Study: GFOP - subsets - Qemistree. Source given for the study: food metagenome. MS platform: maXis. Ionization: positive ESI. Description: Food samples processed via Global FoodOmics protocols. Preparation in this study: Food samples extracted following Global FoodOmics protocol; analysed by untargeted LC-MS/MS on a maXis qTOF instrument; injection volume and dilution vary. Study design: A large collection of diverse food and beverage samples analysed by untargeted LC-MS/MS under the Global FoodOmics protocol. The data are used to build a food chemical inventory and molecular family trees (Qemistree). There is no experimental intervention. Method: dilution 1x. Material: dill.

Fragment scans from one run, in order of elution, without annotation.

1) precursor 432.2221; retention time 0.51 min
120.0805  100
121.0831  11
149.0599  7
166.0863  76
167.0884  9

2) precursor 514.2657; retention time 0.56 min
120.0801  90
121.0837  9
149.0598  5
151.1113  5
166.0861  100
167.0892  14
369.1103  7

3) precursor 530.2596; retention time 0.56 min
120.0807  65
121.0841  5
149.0592  4
166.0859  100
167.0890  10
315.1036  5
369.1141  5

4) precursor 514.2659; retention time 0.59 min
120.0807  68
131.0475  4
151.1103  4
166.0858  100
167.0897  12

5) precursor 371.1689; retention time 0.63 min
129.1033  5
203.0510  13
371.1673  100

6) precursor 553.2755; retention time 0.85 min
146.0595  10
188.0701  100
189.0734  13
205.0969  32

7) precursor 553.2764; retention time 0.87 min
146.0597  10
188.0705  100
189.0736  14
205.0970  29

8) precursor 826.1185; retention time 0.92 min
188.0701  23
205.0974  15
622.0289  100
623.0321  15

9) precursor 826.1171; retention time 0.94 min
188.0705  26
205.0966  16
622.0280  100
623.0322  15

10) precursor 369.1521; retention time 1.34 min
203.0530  21
369.1505  100

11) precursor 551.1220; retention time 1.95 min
135.0446  6
145.0282  6
163.0390  100
164.0430  16
255.0169  7
273.0239  7
393.0496  12
411.0538  8
429.0747  11

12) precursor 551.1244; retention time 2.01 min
163.0395  100
164.0426  14
374.0760  5
387.1322  8
393.0522  6
411.0602  20
429.0705  18

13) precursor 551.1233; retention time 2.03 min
135.0469  4
145.0269  6
163.0390  100
164.0419  11
195.0878  6
231.0194  4
273.0301  9
323.0424  5
369.1558  4
393.0537  8
411.0593  15
429.0728  16
430.0696  4

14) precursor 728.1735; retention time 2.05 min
163.0391  38
355.1029  9
371.1675  19
377.0851  100
378.0887  13

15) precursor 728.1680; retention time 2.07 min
163.0385  37
164.0435  5
355.1034  7
371.1665  14
377.0844  100
378.0888  13

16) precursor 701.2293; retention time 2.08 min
163.0376  6
301.1249  18
347.1315  100
348.1333  19

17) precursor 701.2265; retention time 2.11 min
163.0411  4
301.1244  11
347.1310  100
348.1340  13

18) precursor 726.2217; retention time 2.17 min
163.0387  82
164.0405  8
355.1017  23
369.1510  7
371.1667  15
374.0755  5
377.0847  100
378.0861  4

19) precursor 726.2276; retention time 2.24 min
163.0388  74
164.0420  7
355.1020  16
369.1517  4
371.1671  17
373.1811  5
374.0764  5
377.0846  100

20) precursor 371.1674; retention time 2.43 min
145.0260  23
163.0373  38
177.0536  33
335.1401  5
371.1663  100

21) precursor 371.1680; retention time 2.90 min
203.0524  5
207.0968  4
259.0800  7
341.1588  3
369.1524  72
371.1679  100

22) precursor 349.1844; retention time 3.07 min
95.0865  4
109.0640  4
121.0636  16
135.1139  6
149.0949  22
151.1109  4
153.1252  4
167.1072  7
169.1135  4
349.1823  100

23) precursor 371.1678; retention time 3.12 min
145.0268  6
163.0377  9
177.0548  15
369.1505  24
371.1655  100

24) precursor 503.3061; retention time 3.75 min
133.0652  5
137.0596  100
138.0628  5
161.0597  24
175.0748  36
176.0783  6
187.0756  18
199.0756  10
219.0765  7
220.0853  4
231.0843  5
247.0753  8
248.0795  4
251.1071  37
252.1109  8
259.0760  7
263.1060  6
279.1014  42
280.1070  10
291.1017  18
292.1060  13
295.1349  5
296.1016  4
311.1281  56
312.1278  10
323.1260  14
324.1320  4

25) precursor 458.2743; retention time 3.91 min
84.0803  92
123.0783  40
128.0647  42
129.0703  30
133.0611  32
133.1032  55
135.1155  69
144.1007  97
144.9839  52
158.9976  82
170.0578  59
173.0145  47
177.0073  77
191.1421  29
211.0975  49
216.1214  31
219.0168  36
251.0960  51
269.1043  44
277.1772  54
288.1454  83
304.1417  32
306.1556  50
413.1808  100
440.2661  72
441.2784  31
455.2230  86
456.2283  68

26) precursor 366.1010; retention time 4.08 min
72.0818  22
156.1390  96
157.1439  8
161.0975  8
183.1487  71
184.1515  9
189.0179  100
190.0216  7
227.0689  6
245.0809  19
255.1100  7

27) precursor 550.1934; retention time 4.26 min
109.1007  4
137.0951  13
165.0895  11
178.0495  8
188.0338  5
206.0445  100
207.0460  14

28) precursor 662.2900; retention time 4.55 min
138.0907  6
140.1059  4
216.1378  6
287.1021  6
299.1025  14
418.1767  9
422.1711  5
442.1978  6
444.1557  8
450.2018  4
462.1664  9
464.1808  8
476.1812  11
494.1922  100
495.1963  28
496.2055  24
497.2092  6
583.2543  4
611.2509  5
629.2612  9
633.2923  9
662.2900  7

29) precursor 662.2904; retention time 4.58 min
138.0909  5
287.1028  5
299.1028  15
418.1765  4
422.1715  6
442.1975  6
450.2033  5
464.1812  7
476.1823  12
494.1925  100
495.1959  28
496.2061  25
497.2102  6
633.2921  8
662.2913  6

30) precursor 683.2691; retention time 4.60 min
109.1001  4
307.2635  12
309.0822  10
322.0910  8
444.1522  20
445.1609  24
446.1617  10
468.1752  5
476.1794  7
478.1258  4
485.1473  4
494.1910  22
496.2099  8
499.1749  5
501.1683  4
516.1724  7
517.1833  62
518.1806  16
519.1778  4
579.2281  5
611.2464  10
612.2441  8
651.2330  6
652.2412  7
666.2610  5
680.2610  8
681.2703  6
683.2695  100
